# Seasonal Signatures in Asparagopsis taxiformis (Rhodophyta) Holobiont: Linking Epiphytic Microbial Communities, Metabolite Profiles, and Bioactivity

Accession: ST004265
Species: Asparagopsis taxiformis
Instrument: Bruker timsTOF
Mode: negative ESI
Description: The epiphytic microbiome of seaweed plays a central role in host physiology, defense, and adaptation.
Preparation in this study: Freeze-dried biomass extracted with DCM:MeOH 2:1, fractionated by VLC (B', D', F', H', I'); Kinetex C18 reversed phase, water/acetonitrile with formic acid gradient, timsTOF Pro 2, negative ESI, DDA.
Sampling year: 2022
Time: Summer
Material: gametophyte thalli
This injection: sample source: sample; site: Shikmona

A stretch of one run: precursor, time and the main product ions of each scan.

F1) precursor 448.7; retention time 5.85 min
126.9 100 / 160.8 2

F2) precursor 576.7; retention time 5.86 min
115.0 100 / 314.8 60 / 315.8 28 / 262.9 27 / 114.0 26 / 264.9 22 / 316.8 21 / 396.7 21 / 394.7 20 / 270.8 19 / 313.8 17 / 312.8 16 / 182.8 15 / 126.9 14 / 269.8 12 / 576.7 12 / 192.9 11

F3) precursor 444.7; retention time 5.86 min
126.9 100

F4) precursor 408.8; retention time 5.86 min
126.9 100

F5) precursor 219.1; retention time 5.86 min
219.1 100 / 174.8 6 / 173.1 5 / 175.1 5 / 102.7 4 / 133.1 4

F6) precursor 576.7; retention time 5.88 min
314.8 100 / 115.0 75 / 316.8 57 / 270.8 45 / 126.9 44 / 272.8 35 / 114.0 31 / 147.0 30 / 236.9 29 / 315.8 29 / 312.8 29 / 264.9 28 / 234.9 28 / 113.0 26 / 268.8 26 / 274.9 24 / 262.9 23 / 313.8 23 / 576.7 18

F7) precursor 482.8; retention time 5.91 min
191.9 100 / 264.9 95 / 262.9 53 / 190.9 50 / 192.9 49 / 160.9 44 / 263.9 39

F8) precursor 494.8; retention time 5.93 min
126.9 100 / 288.8 39 / 279.9 30

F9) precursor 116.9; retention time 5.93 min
116.9 100

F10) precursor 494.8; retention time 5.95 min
126.9 100 / 288.8 31 / 286.8 27 / 115.0 24 / 265.1 24

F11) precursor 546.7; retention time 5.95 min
474.7 100 / 126.9 97 / 472.7 87 / 473.7 50 / 475.7 31 / 546.6 21

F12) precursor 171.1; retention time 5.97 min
171.1 100

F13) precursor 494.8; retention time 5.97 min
126.9 100 / 286.8 93 / 280.9 55 / 288.8 48 / 200.0 36 / 103.0 34

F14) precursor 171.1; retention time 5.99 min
171.1 100

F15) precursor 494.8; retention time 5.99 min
126.9 100 / 288.8 51 / 271.9 39

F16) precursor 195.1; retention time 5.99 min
195.1 100

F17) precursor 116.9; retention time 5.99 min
116.9 100

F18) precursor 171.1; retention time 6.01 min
171.1 100

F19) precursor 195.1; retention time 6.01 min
195.1 100 / 176.9 40

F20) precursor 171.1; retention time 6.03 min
171.1 100

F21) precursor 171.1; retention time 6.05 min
171.1 100

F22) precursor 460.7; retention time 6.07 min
126.9 100

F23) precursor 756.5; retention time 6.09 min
500.7 100 / 595.7 87 / 498.7 79 / 294.9 73 / 420.8 73 / 387.8 69 / 310.8 63 / 414.9 61 / 240.8 55 / 292.9 52 / 628.3 52

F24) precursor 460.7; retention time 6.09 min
126.9 100

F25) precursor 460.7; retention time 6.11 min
126.9 100

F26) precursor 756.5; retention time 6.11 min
292.9 100 / 498.7 75 / 294.9 62 / 293.9 57 / 240.8 49 / 418.8 49 / 238.8 47 / 474.8 45 / 443.8 39 / 460.8 39 / 501.7 38

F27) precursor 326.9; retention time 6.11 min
134.1 100

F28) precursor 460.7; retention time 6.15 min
300.9 100

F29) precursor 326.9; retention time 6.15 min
172.8 100 / 326.9 95

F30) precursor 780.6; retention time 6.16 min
780.6 100 / 778.6 45 / 300.8 38 / 126.9 31 / 228.8 31 / 166.9 23 / 562.7 21 / 298.8 20 / 561.7 18

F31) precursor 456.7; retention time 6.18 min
294.9 100 / 350.9 89 / 115.0 85

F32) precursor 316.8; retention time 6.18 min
156.1 100

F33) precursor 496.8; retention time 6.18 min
126.9 100 / 288.8 88 / 166.9 64 / 280.9 62 / 332.9 49

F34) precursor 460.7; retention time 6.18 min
126.9 100 / 232.1 74

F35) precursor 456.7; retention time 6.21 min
126.9 100

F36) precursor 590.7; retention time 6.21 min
115.0 100 / 314.8 68 / 116.9 65 / 316.8 34 / 313.8 33 / 262.9 26 / 270.8 24 / 234.9 22 / 315.8 20 / 264.9 19 / 396.7 18 / 312.8 15 / 268.8 14 / 126.9 14 / 263.9 12 / 216.8 11 / 233.9 11 / 116.0 10 / 114.9 10 / 114.0 9 / 395.7 9

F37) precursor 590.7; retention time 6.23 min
115.0 100 / 314.8 65 / 216.8 38 / 270.8 36 / 316.8 36 / 116.9 33 / 312.8 29 / 234.9 27 / 236.9 24 / 313.8 22 / 394.7 20 / 264.9 20 / 311.8 20 / 262.9 19 / 126.9 17 / 114.0 15 / 272.8 15 / 190.9 14 / 315.8 13 / 233.9 13 / 396.7 12 / 268.8 12

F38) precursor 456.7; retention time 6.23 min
126.9 100

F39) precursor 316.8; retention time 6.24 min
151.0 100

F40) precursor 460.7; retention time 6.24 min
126.9 100 / 291.1 53 / 204.0 49 / 355.2 45

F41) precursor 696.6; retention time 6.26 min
312.8 100 / 478.8 86 / 480.8 86 / 310.8 36 / 311.8 34 / 476.8 32 / 314.8 30 / 477.8 27 / 479.8 25 / 164.9 15 / 126.9 14 / 313.8 12 / 398.8 8 / 482.7 8 / 238.8 7 / 482.8 6 / 475.8 6 / 206.9 5 / 399.9 5 / 696.6 5 / 309.8 5 / 171.2 5

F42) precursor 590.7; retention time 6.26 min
314.8 100 / 115.0 45 / 270.8 44 / 272.8 33 / 116.9 33 / 264.9 26 / 114.0 25 / 236.9 20 / 313.8 13 / 126.9 12 / 262.9 12 / 233.9 10 / 172.8 9 / 184.8 9 / 395.7 9 / 315.8 9

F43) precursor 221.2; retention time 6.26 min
116.9 100

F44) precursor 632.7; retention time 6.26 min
552.7 100 / 550.8 57 / 554.7 44 / 550.7 30 / 126.9 25 / 117.9 25 / 552.8 22 / 472.8 21 / 471.8 20 / 616.6 20 / 248.8 18

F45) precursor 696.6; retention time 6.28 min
478.8 100 / 312.8 94 / 480.8 75 / 310.8 49 / 477.8 27 / 479.8 26 / 314.8 26 / 311.8 18 / 476.8 12 / 313.8 8 / 126.9 7 / 482.8 6 / 398.8 6 / 166.9 6 / 309.8 5 / 313.8 5 / 286.8 5 / 696.6 4 / 182.8 4 / 353.9 4 / 549.1 4 / 481.8 4

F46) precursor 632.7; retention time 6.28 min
552.7 100 / 126.9 36 / 554.7 29 / 116.9 24 / 550.7 24 / 471.8 19 / 551.7 19 / 550.8 18 / 473.8 16 / 552.8 13 / 287.7 11 / 472.8 11 / 551.8 11 / 547.4 10

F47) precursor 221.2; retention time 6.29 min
221.2 100

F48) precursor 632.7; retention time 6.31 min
552.7 100 / 552.8 65 / 550.8 45 / 116.9 34 / 552.7 30 / 472.8 25 / 126.9 24 / 252.8 24 / 551.7 22 / 244.8 20 / 553.7 20 / 554.6 18 / 416.7 15 / 554.7 14 / 554.8 14

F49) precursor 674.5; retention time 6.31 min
126.9 100 / 252.8 70 / 594.6 61 / 579.6 59 / 184.8 50 / 317.8 46

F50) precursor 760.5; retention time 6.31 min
462.7 100 / 460.7 72 / 461.8 44 / 760.5 33 / 464.7 24 / 678.6 24 / 206.9 22 / 126.9 21 / 330.8 20 / 332.8 19 / 459.7 18 / 204.9 17 / 458.8 17 / 463.8 17 / 680.6 16 / 180.8 15 / 460.7 15 / 238.8 13 / 379.8 11 / 740.5 11 / 758.5 10 / 464.8 10

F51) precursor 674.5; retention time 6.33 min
514.7 100 / 418.7 94 / 116.9 89 / 416.7 86 / 298.8 81 / 500.7 69 / 300.8 61 / 415.7 61 / 419.7 61 / 512.8 58

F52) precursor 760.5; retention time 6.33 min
462.7 100 / 460.8 86 / 461.8 53 / 464.7 23 / 760.5 20 / 459.8 19 / 680.6 18 / 126.9 15 / 463.7 15 / 458.8 13 / 678.6 12 / 330.8 11 / 312.8 11 / 204.9 10 / 328.8 9 / 380.8 8 / 378.8 8 / 546.7 8 / 558.6 7

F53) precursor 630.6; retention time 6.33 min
550.7 100 / 552.7 53 / 126.9 49 / 471.8 45 / 455.7 36 / 160.8 33 / 391.9 33 / 550.8 30 / 472.8 28 / 116.9 27 / 337.8 23

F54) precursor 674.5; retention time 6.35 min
498.7 100 / 252.8 89 / 116.9 86 / 416.7 86 / 126.9 67 / 298.8 64 / 419.7 61 / 460.8 57 / 159.8 55 / 512.7 55 / 516.7 55 / 418.7 49 / 452.8 48 / 417.7 47 / 516.7 44 / 157.8 38 / 161.8 38 / 422.8 37

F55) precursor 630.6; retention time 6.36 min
552.7 100 / 116.9 68 / 126.9 51 / 248.8 51 / 550.7 49 / 299.8 40 / 160.8 34 / 454.7 32 / 550.8 28 / 453.7 27

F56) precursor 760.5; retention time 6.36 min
460.8 100 / 462.8 77 / 461.8 26 / 463.7 23 / 464.7 19 / 312.8 18 / 760.5 12 / 246.8 11 / 458.8 10 / 678.6 10 / 758.5 9 / 328.8 9 / 459.7 9 / 185.4 8 / 679.6 8 / 459.8 8 / 680.6 8 / 329.8 8 / 679.6 8 / 314.8 8 / 162.9 7 / 330.8 7

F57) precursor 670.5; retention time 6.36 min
252.8 100 / 116.9 82 / 126.9 82 / 452.8 68 / 452.7 62

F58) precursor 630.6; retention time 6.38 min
550.7 100 / 126.9 70 / 552.7 70 / 116.9 57 / 550.8 53 / 471.8 46 / 257.7 38 / 252.8 36 / 470.7 36 / 416.7 33 / 551.7 33 / 378.8 32 / 549.7 29 / 432.7 28 / 470.7 28 / 490.6 28

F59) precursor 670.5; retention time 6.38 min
126.9 100 / 416.7 86 / 496.7 81 / 116.9 62 / 510.7 54 / 414.7 52 / 160.8 42 / 335.8 42 / 450.8 39 / 590.6 34 / 348.8 33 / 158.8 30 / 346.8 30 / 588.6 30

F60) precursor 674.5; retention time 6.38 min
116.9 100 / 159.8 73 / 498.6 56 / 418.7 55 / 514.7 55 / 161.8 53 / 252.8 52 / 298.8 50 / 512.7 48 / 516.7 47 / 254.8 42 / 672.5 42 / 336.8 39 / 460.7 38 / 250.8 37 / 338.8 34 / 417.7 31 / 300.8 30 / 420.7 29 / 594.6 28 / 596.6 28 / 270.9 26

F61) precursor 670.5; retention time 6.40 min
416.7 100 / 496.7 77 / 414.7 74 / 126.9 66 / 498.7 62 / 159.8 54 / 252.8 48 / 296.8 45 / 338.8 43 / 257.9 38 / 512.7 37 / 116.9 34 / 494.7 32 / 590.6 32 / 157.8 30 / 350.8 30 / 250.8 28 / 419.7 27 / 512.7 27 / 514.7 27 / 158.8 26 / 506.7 25

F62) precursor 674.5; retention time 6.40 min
252.8 100 / 116.9 90 / 498.7 86 / 514.7 82 / 512.7 73 / 592.6 73 / 159.8 71 / 160.8 69 / 296.8 64 / 416.7 56 / 298.8 48 / 496.7 48 / 161.8 47 / 499.7 44 / 162.8 42 / 516.7 42 / 418.7 41 / 421.7 36 / 338.8 34 / 126.9 31 / 337.8 30 / 416.7 28

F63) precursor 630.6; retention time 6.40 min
550.7 100 / 116.9 44 / 468.7 43 / 372.8 39 / 552.7 36 / 375.8 35 / 427.7 33 / 471.8 27 / 172.5 26 / 215.9 26 / 250.8 26 / 470.7 26 / 457.7 25 / 455.7 25
